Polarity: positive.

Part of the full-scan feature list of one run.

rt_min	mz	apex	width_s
8.48	117.936	7.1e0	7
8.48	313.263	7.1e0	4
8.50	115.969	1.6e1	5
8.51	111.986	2.7e1	5
8.51	184.981	1.3e1	5
8.52	100.020	7.1e0	8
8.55	143.043	8.1e0	3
8.55	140.961	7.1e0	3
8.56	102.018	1.6e1	10
8.57	101.075	7.5e0	7
8.58	111.991	2.1e1	3
8.58	117.935	7.1e0	6
8.59	112.019	4.0e1	6
8.59	467.254	1.8e1	10
8.59	112.959	8.4e0	4
8.60	130.010	2.1e1	7
8.60	115.971	2.0e1	8
8.61	171.992	1.5e1	5
8.63	337.263	5.1e0	5
8.65	241.879	1.6e1	5
8.66	130.013	2.2e1	13
8.66	113.017	1.0e1	12
8.68	112.521	8.1e0	11
8.68	143.046	1.1e1	3
8.69	100.516	2.1e1	9
8.69	417.226	8.1e0	2
8.71	149.961	6.1e0	5
8.72	117.969	7.1e0	4
8.74	145.930	1.3e1	5
8.74	275.885	7.1e0	4
8.74	111.989	2.6e1	15
8.75	112.021	4.9e1	16
8.75	467.254	1.9e1	4
8.75	538.161	7.1e0	3
8.75	102.098	6.1e0	4
8.76	100.016	8.4e0	7
8.77	186.959	4.8e1	7
8.77	158.005	3.4e1	18
8.79	468.252	8.1e0	4
8.79	112.965	1.6e1	4
8.79	163.995	8.1e0	5
8.80	126.970	8.1e0	8
8.80	176.971	7.1e0	5
8.80	288.280	6.1e0	5
8.81	182.984	1.6e1	5
8.81	115.968	1.4e1	4
8.81	156.964	1.0e1	3
8.83	153.985	8.8e0	9
8.84	169.979	2.0e1	6
8.85	182.977	2.2e1	3
8.85	137.966	6.8e0	3
8.85	230.243	1.2e1	4
8.87	449.236	1.5e1	4
8.87	102.019	1.2e1	4
8.87	114.975	1.1e1	6
8.87	468.257	7.1e0	5
8.87	187.956	6.1e0	4
8.88	140.997	1.0e1	9
8.89	101.079	6.1e0	5
8.90	178.988	5.8e0	5
8.90	333.197	6.1e0	3
8.91	110.526	1.0e1	2
8.92	112.021	5.0e1	38
8.92	110.023	3.1e1	50
8.92	102.013	9.1e0	2
8.92	117.936	7.5e0	3
8.93	449.244	2.1e1	5
8.96	145.925	1.1e1	4
8.96	137.966	7.9e0	2
8.96	115.971	2.0e1	7
8.97	143.960	1.9e1	8
8.97	112.960	9.1e0	5
8.99	156.972	1.6e1	5
8.99	137.994	5.1e0	5
9.01	111.986	2.4e1	5
9.01	409.149	1.1e1	2
9.02	258.882	1.1e1	8
9.02	236.933	9.1e0	9
9.04	176.966	6.1e0	5
9.05	141.962	4.8e1	7
9.05	158.005	3.3e1	20
9.05	102.018	1.2e1	7
9.06	186.956	4.8e1	7
9.07	112.963	1.5e1	6
9.07	321.023	1.2e1	3
9.08	410.154	4.7e1	5
9.08	466.197	4.2e1	6
9.08	101.076	8.3e0	5
9.08	143.044	7.1e0	5
9.09	267.113	4.3e1	4
9.09	281.095	2.2e1	8
9.09	366.022	1.4e1	4
9.09	147.065	1.2e1	6
9.09	117.964	1.0e1	6
9.09	245.077	5.4e0	6
9.10	420.216	1.3e1	4
9.10	114.966	6.1e0	6
9.12	145.930	7.1e0	6
9.13	130.011	2.1e1	6
9.14	488.239	2.2e1	4
9.14	100.514	2.0e1	32
9.14	106.080	1.0e1	6
9.17	171.995	1.5e1	4
9.18	140.999	9.1e0	3
9.18	303.874	7.1e0	11
9.20	111.986	3.1e1	9
9.21	141.966	4.9e1	5
9.21	158.008	3.0e1	4
9.22	169.978	2.1e1	6
9.23	115.969	2.3e1	18
9.23	130.015	1.9e1	3
9.23	156.971	1.4e1	3
9.23	277.169	6.9e0	4
9.23	139.025	5.1e0	5
9.24	110.522	5.1e0	6
9.26	100.018	7.1e0	6
9.28	159.969	1.7e1	3
9.29	102.019	1.7e1	10
9.29	111.989	2.4e1	9
9.29	184.986	1.7e1	12
9.29	241.882	1.5e1	7
9.29	236.949	8.1e0	6
9.32	186.959	4.6e1	11
9.33	112.517	9.1e0	5
9.34	143.044	9.1e0	10
9.36	110.023	3.2e1	49
9.36	112.523	1.0e1	7
9.36	113.017	1.0e1	5
9.37	111.527	1.7e1	7
9.37	159.966	1.5e1	7
9.37	258.897	1.1e1	4
9.37	171.149	5.1e0	4
9.38	158.007	3.2e1	7
9.39	115.969	2.0e1	5
9.39	112.966	1.7e1	5
9.40	100.018	9.4e0	6
9.41	165.984	1.1e1	4
9.42	223.979	1.1e1	3
9.42	117.970	8.1e0	5
9.45	102.020	1.7e1	5
9.45	169.974	1.1e1	4
9.46	100.516	2.1e1	12
9.46	112.968	1.6e1	5
9.49	139.994	3.0e1	3
9.49	169.978	2.0e1	4
9.50	124.960	6.1e0	3
9.51	184.986	2.0e1	9
9.51	115.969	2.0e1	4
9.51	128.957	4.2e1	5
9.52	143.966	1.9e1	3
9.55	110.521	1.2e1	2
9.55	117.945	7.1e0	4
9.56	145.935	1.3e1	5
9.56	113.018	1.0e1	9
9.56	130.014	1.6e1	5
9.58	159.969	1.5e1	4
9.60	241.879	2.0e1	4
9.61	115.970	2.1e1	3
9.61	111.989	2.1e1	12
9.62	112.521	1.1e1	6
9.62	144.984	7.1e0	6
9.62	169.978	1.4e1	5
9.63	139.993	2.5e1	6
9.64	199.983	7.1e0	3
9.65	143.966	1.7e1	3
9.65	417.227	1.1e1	7
9.67	154.992	1.9e1	4
9.67	100.512	2.0e1	6
9.68	111.522	1.6e1	11
9.70	182.988	1.3e1	4
9.70	117.968	1.0e1	7
9.71	165.990	6.1e0	3
9.72	112.525	1.0e1	5
9.72	143.964	1.3e1	2
9.72	102.017	1.1e1	6
9.73	140.996	1.2e1	3
9.74	139.990	2.8e1	5
9.76	115.971	1.7e1	9
9.77	143.040	8.0e0	3
9.77	110.524	6.1e0	6
9.78	258.884	1.2e1	4
9.78	126.965	8.7e0	5
9.78	303.872	7.1e0	6
9.78	145.950	1.1e1	4
9.78	100.019	9.1e0	8
9.79	186.957	4.3e1	7
9.81	112.520	1.5e1	7
9.82	158.006	3.0e1	23
9.82	111.526	1.7e1	16
9.82	141.003	9.4e0	9
9.82	149.953	7.5e0	4
9.82	117.964	7.1e0	6
9.83	165.985	1.1e1	4
9.83	101.080	8.1e0	5
9.83	149.024	6.1e0	2
9.83	184.980	2.0e1	6
9.83	130.014	2.0e1	16
9.84	143.962	1.6e1	4
9.84	337.255	7.1e0	3
9.84	144.984	6.1e0	10
9.85	102.015	8.1e0	9
9.87	146.983	5.2e0	3
9.88	111.988	2.0e1	14
9.89	183.078	3.1e1	3
9.89	111.523	1.9e1	7
9.90	100.514	2.4e1	13
9.90	115.966	1.8e1	4
9.92	169.975	1.6e1	5
9.92	171.990	1.1e1	8
9.94	137.964	8.1e0	9
9.94	199.989	6.1e0	5
9.96	303.875	6.1e0	3
9.97	186.957	4.1e1	4
9.97	109.515	6.1e0	4
9.97	467.268	5.1e0	4
9.98	223.984	1.0e1	5
9.99	139.991	3.2e1	16
9.99	112.522	1.2e1	6
9.99	182.951	9.7e0	4
9.99	124.970	6.1e0	5
10.00	143.968	1.7e1	6
10.00	169.980	1.6e1	4
10.01	141.966	4.8e1	10
10.01	335.248	5.1e0	5
10.02	130.012	2.0e1	12
10.02	101.511	6.1e0	6
10.03	111.526	1.8e1	2
10.03	114.974	1.1e1	3
10.03	387.186	7.1e0	3
10.04	186.960	4.3e1	9
10.04	199.990	9.1e0	2
10.04	147.971	7.5e0	7
10.05	110.023	3.2e1	17
10.05	460.248	3.0e1	6
10.05	101.017	5.8e0	6
10.05	415.198	3.9e1	4
10.05	313.897	9.1e0	4
10.06	158.009	2.6e1	5
10.07	446.238	2.6e1	6
10.08	100.019	7.1e0	4
10.09	169.983	1.2e1	5
10.10	241.879	2.0e1	8
10.11	143.042	6.1e0	7
10.11	158.002	2.3e1	4
10.11	111.987	1.6e1	8
10.11	113.019	1.4e1	9
10.12	143.960	1.4e1	7
10.15	140.958	6.1e0	3
10.16	337.229	4.3e1	6
10.16	112.961	1.0e1	7
10.16	114.980	6.1e0	5
10.16	155.985	6.1e0	3
10.16	313.889	8.1e0	5
10.16	187.960	6.1e0	5
10.17	154.985	2.8e1	4
10.17	135.115	8.1e0	4
10.18	182.972	2.5e1	6
10.20	110.024	3.1e1	8
10.20	143.040	6.1e0	3
10.21	184.982	2.3e1	8
10.21	100.016	1.1e1	3
10.21	111.118	5.1e0	3
10.22	115.969	2.4e1	12
10.22	169.979	1.2e1	5
10.22	101.514	8.1e0	8
10.22	360.298	1.8e1	8
10.23	141.962	4.7e1	8
10.23	346.285	3.4e1	3
10.24	158.007	2.9e1	18
10.26	140.960	9.0e0	6
10.27	186.961	4.8e1	7
10.27	145.928	8.1e0	5
10.27	141.008	6.3e0	3
10.27	110.023	3.1e1	17
10.27	660.296	1.3e1	3
10.27	112.524	1.0e1	4
10.28	497.277	4.3e1	3
10.28	154.989	2.1e1	5
10.29	730.233	4.2e1	3
10.29	700.321	2.6e1	3
10.29	354.263	2.4e1	3
10.30	367.131	3.3e1	7
10.31	659.324	3.1e1	3
10.31	142.993	6.2e0	4
10.32	261.212	2.5e1	4
10.32	182.981	2.2e1	3
10.32	171.990	9.1e0	4
10.33	141.966	4.2e1	3
10.33	335.243	2.1e1	7
10.33	731.250	1.9e1	5
10.33	110.525	7.1e0	4
10.33	116.982	7.0e0	6
10.33	390.314	1.1e1	8
10.33	733.273	6.1e0	4
10.33	127.968	5.9e0	2
10.35	113.021	1.5e1	6
10.35	142.997	7.4e0	5
10.35	258.872	6.1e0	3
10.37	368.133	1.9e1	3
10.37	261.209	1.2e1	4
10.38	128.958	4.3e1	28
10.39	130.969	4.1e1	17
10.40	169.980	2.2e1	6
10.41	111.526	2.1e1	23
10.43	159.974	1.4e1	4
10.44	128.954	3.4e1	5
10.44	477.257	2.4e1	5
10.44	154.989	2.5e1	4
10.44	140.995	1.3e1	5
10.45	112.968	1.3e1	5
10.45	102.102	6.1e0	2
10.46	141.965	4.3e1	16
10.46	460.216	6.1e0	5
10.47	335.244	1.4e1	5
10.47	125.968	9.1e0	3
10.48	143.963	1.5e1	7
10.48	171.990	1.2e1	6
10.49	158.007	2.4e1	3
10.49	156.997	1.0e1	5
10.50	139.991	3.6e1	17
10.50	521.263	1.6e1	4
10.51	128.956	3.5e1	6
10.51	113.019	2.1e1	9
10.52	112.962	1.1e1	4
10.52	140.965	8.8e0	3
10.54	184.984	2.6e1	9
10.54	158.003	2.4e1	4
10.54	154.985	2.2e1	4
10.54	169.975	1.5e1	6
10.54	452.216	7.4e0	3
10.55	775.377	7.0e0	4
10.55	704.788	1.9e1	3
10.55	705.777	1.8e1	4
10.55	677.317	1.0e1	3
10.55	145.928	6.7e0	3
10.56	368.129	3.1e1	6
10.56	366.135	2.8e1	8
10.56	336.247	1.2e1	5
10.56	101.077	9.1e0	4
10.56	417.220	8.1e0	5
10.57	158.007	2.7e1	7
10.57	571.215	1.4e1	4
10.58	702.307	2.2e1	5
10.58	707.267	1.1e1	3
10.59	515.288	3.0e1	4
10.59	365.631	1.2e1	6
10.60	110.022	2.9e1	11
10.60	677.310	1.7e1	3
10.60	779.264	1.0e1	4
10.60	337.255	9.1e0	5
10.60	100.021	6.1e0	7
10.60	102.099	6.1e0	7
10.60	703.317	6.1e0	7
10.61	145.952	1.0e1	4
10.61	101.514	6.1e0	6
10.62	261.215	4.6e1	4
10.62	115.971	2.1e1	12
10.62	286.113	7.1e0	4
10.63	186.959	3.7e1	18
10.63	569.201	1.7e1	6
10.63	829.275	7.1e0	4
10.64	478.254	2.8e1	8
10.64	117.963	7.1e0	4
10.64	575.204	7.1e0	3
10.65	366.637	8.1e0	5
10.66	141.000	1.1e1	4
10.68	111.523	2.1e1	4
10.69	286.612	1.6e1	4
10.69	102.022	1.4e1	7
10.69	572.199	9.1e0	4
10.70	130.971	3.2e1	12
10.70	128.958	3.1e1	5
10.70	241.881	2.0e1	6
10.71	141.966	4.3e1	3
10.71	540.278	2.7e1	5
10.71	111.985	1.6e1	6
10.71	304.284	1.4e1	7
10.71	165.986	1.1e1	3
10.71	287.613	1.0e1	4
10.71	453.222	9.1e0	2
10.72	776.366	1.5e1	4
10.72	223.983	1.3e1	6
10.72	100.018	1.0e1	5
10.72	277.615	7.1e0	8
10.73	831.299	1.2e1	4
10.74	100.514	3.1e1	29
10.74	158.006	2.9e1	18
10.74	241.885	1.5e1	4
10.74	112.522	1.4e1	10
10.75	140.998	1.5e1	3
10.75	287.110	8.1e0	10
10.76	493.240	1.4e1	4
10.77	128.953	2.7e1	3
10.77	137.969	6.1e0	4
10.78	829.280	1.8e1	5
10.78	828.279	1.2e1	4
10.78	833.312	7.1e0	3
10.78	112.957	6.1e0	4
10.79	521.243	2.2e1	4
10.79	143.961	1.9e1	7
